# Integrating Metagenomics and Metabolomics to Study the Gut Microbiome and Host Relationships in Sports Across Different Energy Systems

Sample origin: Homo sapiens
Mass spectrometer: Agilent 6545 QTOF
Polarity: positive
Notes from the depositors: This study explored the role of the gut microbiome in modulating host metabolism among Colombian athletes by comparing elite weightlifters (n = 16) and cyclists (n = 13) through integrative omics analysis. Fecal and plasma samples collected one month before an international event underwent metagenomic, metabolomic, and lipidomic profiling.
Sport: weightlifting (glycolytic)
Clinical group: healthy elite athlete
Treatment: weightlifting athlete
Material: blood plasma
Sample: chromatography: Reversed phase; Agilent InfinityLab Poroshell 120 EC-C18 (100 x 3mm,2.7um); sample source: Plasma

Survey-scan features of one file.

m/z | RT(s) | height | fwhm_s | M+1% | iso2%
1094.302 | 528 | 1.9e3 | 7 | - | -
84.937 | 528 | 1.2e3 | 9 | - | -
966.557 | 528 | 1.2e3 | 7 | 85 | -
966.612 | 529 | 5.9e3 | 8 | - | -
966.500 | 529 | 5.3e3 | 10 | 90 | -
1070.929 | 529 | 4.2e3 | 10 | 182 | -
1093.927 | 529 | 3.5e3 | 5 | - | -
121.040 | 529 | 3.3e3 | 5 | - | -
93.034 | 529 | 2.8e3 | 5 | - | -
1087.739 | 529 | 2.7e3 | 12 | 140 | -
1070.801 | 529 | 2.6e3 | 10 | - | -
1094.053 | 529 | 2.1e3 | 6 | - | -
967.054 | 529 | 1.9e3 | 9 | - | -
1089.808 | 529 | 1.6e3 | 9 | 104 | -
1090.056 | 529 | 1.5e3 | 5 | 90 | -
73.938 | 529 | 1.5e3 | 8 | - | -
497.198 | 529 | 1.3e3 | 9 | - | -
966.772 | 529 | 1.3e3 | 6 | - | -
1097.302 | 529 | 1.3e3 | 8 | - | -
1092.913 | 529 | 1.2e3 | 9 | - | -
1074.301 | 529 | 1.2e3 | 11 | - | -
1071.179 | 530 | 8.5e3 | 9 | 11 | -
1071.054 | 530 | 7.4e3 | 9 | 95 | -
149.047 | 530 | 3.7e3 | 6 | - | -
952.159 | 530 | 2.0e3 | 4 | 95 | -
1071.251 | 530 | 1.6e3 | 8 | 72 | -
1071.806 | 531 | 3.5e3 | 9 | - | -
440.279 | 531 | 2.3e3 | 3 | - | -
149.058 | 531 | 2.2e3 | 8 | - | -
952.271 | 531 | 2.1e3 | 5 | - | -
1071.357 | 531 | 1.6e3 | 8 | 301 | -
1077.665 | 531 | 1.6e3 | 6 | - | -
200.238 | 531 | 1.5e3 | 4 | - | -
1085.689 | 531 | 1.2e3 | 9 | - | -
456.333 | 532 | 5.2e3 | 4 | - | -
207.175 | 532 | 2.4e3 | 7 | - | -
201.163 | 532 | 1.8e3 | 5 | - | -
339.269 | 533 | 2.7e3 | 4 | - | -
55.935 | 533 | 2.6e3 | 15 | - | -
450.323 | 533 | 2.2e3 | 5 | - | -
109.101 | 533 | 1.9e3 | 9 | - | -
175.148 | 533 | 1.2e3 | 7 | - | -
1058.547 | 534 | 1.7e3 | 4 | - | -
235.005 | 535 | 4.0e3 | 6 | - | -
1083.064 | 535 | 2.9e3 | 9 | - | -
1082.813 | 535 | 2.7e3 | 9 | 71 | -
1087.378 | 535 | 1.8e3 | 6 | - | -
119.088 | 535 | 1.4e3 | 11 | - | -
121.072 | 535 | 1.3e3 | 30 | - | -
1082.937 | 536 | 2.6e3 | 10 | - | -
270.280 | 536 | 2.3e3 | 4 | - | -
223.005 | 536 | 1.9e3 | 4 | - | -
250.028 | 536 | 1.6e3 | 4 | - | -
1082.687 | 536 | 1.5e3 | 8 | 157 | -
1083.435 | 536 | 1.3e3 | 8 | - | -
204.995 | 536 | 1.3e3 | 5 | - | -
123.118 | 536 | 1.2e3 | 13 | - | -
332.317 | 537 | 2.6e3 | 4 | - | -
209.155 | 537 | 2.4e3 | 4 | - | -
1067.056 | 537 | 1.6e3 | 9 | - | -
122.054 | 537 | 1.5e3 | 25 | - | -
1066.923 | 538 | 1.4e3 | 10 | 75 | -
1066.803 | 538 | 1.3e3 | 10 | - | -
1067.177 | 538 | 1.2e3 | 9 | - | -
263.082 | 539 | 2.0e3 | 5 | - | -
117.935 | 539 | 1.6e3 | 7 | - | -
1083.564 | 539 | 1.3e3 | 18 | - | -
962.610 | 539 | 1.2e3 | 8 | - | -
1067.307 | 541 | 1.5e3 | 9 | - | -
242.285 | 541 | 1.4e3 | 5 | - | -
595.349 | 542 | 1.7e3 | 7 | 43 | -
1085.679 | 542 | 1.5e3 | 7 | - | -
214.253 | 543 | 5.2e3 | 4 | - | -
272.259 | 543 | 1.4e3 | 7 | - | -
412.306 | 544 | 1.9e3 | 7 | - | -
152.061 | 544 | 1.4e3 | 3 | - | -
209.060 | 545 | 7.2e3 | 5 | 24 | -
116.973 | 546 | 1.3e3 | 39 | - | -
432.312 | 547 | 4.5e3 | 4 | - | -
450.323 | 547 | 2.6e3 | 4 | - | -
597.364 | 547 | 2.4e3 | 5 | 34 | -
180.102 | 547 | 2.1e3 | 6 | - | -
118.943 | 547 | 1.4e3 | 14 | - | -
356.280 | 550 | 2.5e3 | 7 | 39 | -
268.264 | 550 | 2.0e3 | 7 | - | -
433.332 | 550 | 1.6e3 | 4 | - | -
106.087 | 551 | 5.2e3 | 4 | - | -
286.275 | 551 | 2.6e3 | 8 | - | -
332.298 | 551 | 2.0e3 | 5 | - | -
251.128 | 553 | 5.9e3 | 4 | - | -
135.044 | 553 | 4.6e3 | 29 | - | -
153.055 | 553 | 4.1e3 | 4 | - | -
388.305 | 553 | 2.7e3 | 5 | - | -
262.254 | 554 | 6.3e3 | 4 | 22 | -
378.241 | 554 | 3.4e3 | 6 | - | -
139.039 | 554 | 3.0e3 | 5 | - | -
105.034 | 554 | 1.4e3 | 13 | - | -
365.172 | 554 | 1.3e3 | 5 | - | -
286.144 | 556 | 4.4e3 | 4 | - | -
237.113 | 556 | 3.7e3 | 4 | - | -
255.123 | 556 | 3.0e3 | 4 | - | -
311.185 | 556 | 2.9e3 | 3 | - | -
225.132 | 556 | 1.3e3 | 15 | - | -
924.047 | 557 | 1.2e3 | 6 | - | -
304.285 | 558 | 6.0e3 | 4 | 15 | -
540.366 | 558 | 3.2e3 | 6 | 47 | -
316.285 | 559 | 1.9e3 | 6 | - | -
75.974 | 561 | 1.3e3 | 17 | - | -
316.250 | 562 | 6.6e3 | 4 | - | -
458.348 | 562 | 6.0e3 | 5 | - | -
368.280 | 563 | 8.1e3 | 4 | 13 | -
270.280 | 563 | 2.0e3 | 3 | - | -
357.280 | 564 | 3.9e3 | 8 | - | -
1080.191 | 564 | 1.3e3 | 6 | - | -
119.086 | 565 | 2.1e3 | 6 | - | -
1090.746 | 565 | 1.9e3 | 9 | - | -
87.924 | 565 | 1.7e3 | 25 | - | -
1092.051 | 565 | 1.7e3 | 8 | - | -
1023.357 | 566 | 8.4e3 | 9 | 18 | -
1086.937 | 566 | 8.3e3 | 9 | 140 | -
1023.123 | 566 | 5.1e3 | 9 | 29 | -
1086.877 | 566 | 5.0e3 | 9 | 36 | -
966.451 | 566 | 3.9e3 | 7 | - | -
966.674 | 566 | 3.5e3 | 7 | - | -
416.215 | 566 | 3.1e3 | 7 | - | -
1090.558 | 566 | 2.4e3 | 7 | - | -
1090.683 | 566 | 2.4e3 | 5 | - | -
437.193 | 566 | 2.3e3 | 6 | - | -
415.211 | 566 | 2.2e3 | 6 | - | -
702.340 | 566 | 2.0e3 | 10 | - | -
1082.684 | 566 | 1.9e3 | 6 | - | -
1090.883 | 566 | 1.9e3 | 7 | - | -
1026.581 | 566 | 1.7e3 | 4 | - | -
915.591 | 566 | 1.5e3 | 7 | - | -
1026.713 | 566 | 1.5e3 | 6 | - | -
1026.770 | 566 | 1.4e3 | 9 | - | -
1026.466 | 566 | 1.3e3 | 7 | - | -
1079.312 | 567 | 8.2e3 | 10 | - | -
1023.417 | 567 | 8.2e3 | 8 | 16 | -
1079.250 | 567 | 7.9e3 | 10 | 18 | -
1079.061 | 567 | 7.5e3 | 11 | 11 | -
1079.000 | 567 | 7.2e3 | 7 | 72 | -
1023.298 | 567 | 6.6e3 | 9 | 18 | -
1023.534 | 567 | 6.5e3 | 7 | 27 | -
1023.180 | 567 | 6.2e3 | 7 | - | -
1023.591 | 567 | 5.4e3 | 7 | - | -
1023.007 | 567 | 4.1e3 | 7 | - | -
1015.770 | 567 | 4.1e3 | 10 | - | -
1023.648 | 567 | 4.0e3 | 7 | 44 | -
966.397 | 567 | 3.7e3 | 4 | - | -
1023.713 | 567 | 3.3e3 | 9 | 62 | -
1079.623 | 567 | 3.3e3 | 12 | - | -
966.503 | 567 | 2.9e3 | 11 | - | -
959.279 | 567 | 2.5e3 | 8 | - | -
1086.811 | 567 | 2.5e3 | 10 | 84 | 100
966.720 | 567 | 2.3e3 | 9 | - | -
966.227 | 567 | 2.1e3 | 4 | 205 | -
959.337 | 567 | 2.1e3 | 12 | - | -
1088.716 | 567 | 1.9e3 | 8 | - | -
1082.615 | 567 | 1.9e3 | 8 | - | -
1022.941 | 567 | 1.9e3 | 13 | - | -
1023.814 | 567 | 1.7e3 | 10 | 68 | -
959.609 | 567 | 1.7e3 | 9 | - | -
966.950 | 567 | 1.5e3 | 5 | - | -
1082.559 | 567 | 1.5e3 | 8 | 77 | -
1092.129 | 567 | 1.2e3 | 6 | - | -
1079.125 | 568 | 7.5e3 | 10 | - | -
1023.475 | 568 | 6.6e3 | 8 | 33 | -
1087.567 | 568 | 6.5e3 | 11 | 42 | -
1023.237 | 568 | 5.9e3 | 9 | - | -
1015.825 | 568 | 5.7e3 | 9 | - | -
1015.649 | 568 | 5.1e3 | 10 | - | -
1087.628 | 568 | 4.4e3 | 9 | 49 | 45
1087.683 | 568 | 4.4e3 | 6 | 44 | 23
1015.946 | 568 | 4.2e3 | 10 | - | -
1078.939 | 568 | 4.1e3 | 8 | 156 | -
1015.885 | 568 | 4.1e3 | 12 | - | -
1015.997 | 568 | 3.6e3 | 10 | - | -
959.388 | 568 | 3.1e3 | 7 | - | -
959.445 | 568 | 3.0e3 | 7 | - | -
1071.183 | 568 | 2.9e3 | 7 | - | -
415.282 | 568 | 2.2e3 | 5 | - | -
1090.309 | 568 | 2.0e3 | 7 | 86 | -
1071.116 | 568 | 1.9e3 | 12 | - | -
1016.187 | 568 | 1.9e3 | 10 | 49 | -
1023.780 | 568 | 1.8e3 | 9 | 75 | -
1078.811 | 568 | 1.8e3 | 10 | 87 | 78
959.558 | 568 | 1.7e3 | 10 | - | -
1080.439 | 568 | 1.7e3 | 11 | - | -
1080.369 | 568 | 1.6e3 | 14 | 135 | -
1023.884 | 568 | 1.5e3 | 6 | 88 | -
1088.749 | 568 | 1.3e3 | 7 | 120 | -
1019.118 | 568 | 1.3e3 | 8 | - | -
1071.055 | 568 | 1.3e3 | 19 | - | -
1019.049 | 568 | 1.3e3 | 6 | - | -
1024.834 | 568 | 1.3e3 | 7 | - | -
1070.992 | 568 | 1.2e3 | 6 | 129 | -
1015.705 | 569 | 4.7e3 | 11 | - | -
1078.873 | 569 | 3.4e3 | 9 | 205 | -
1023.058 | 569 | 2.4e3 | 10 | - | -
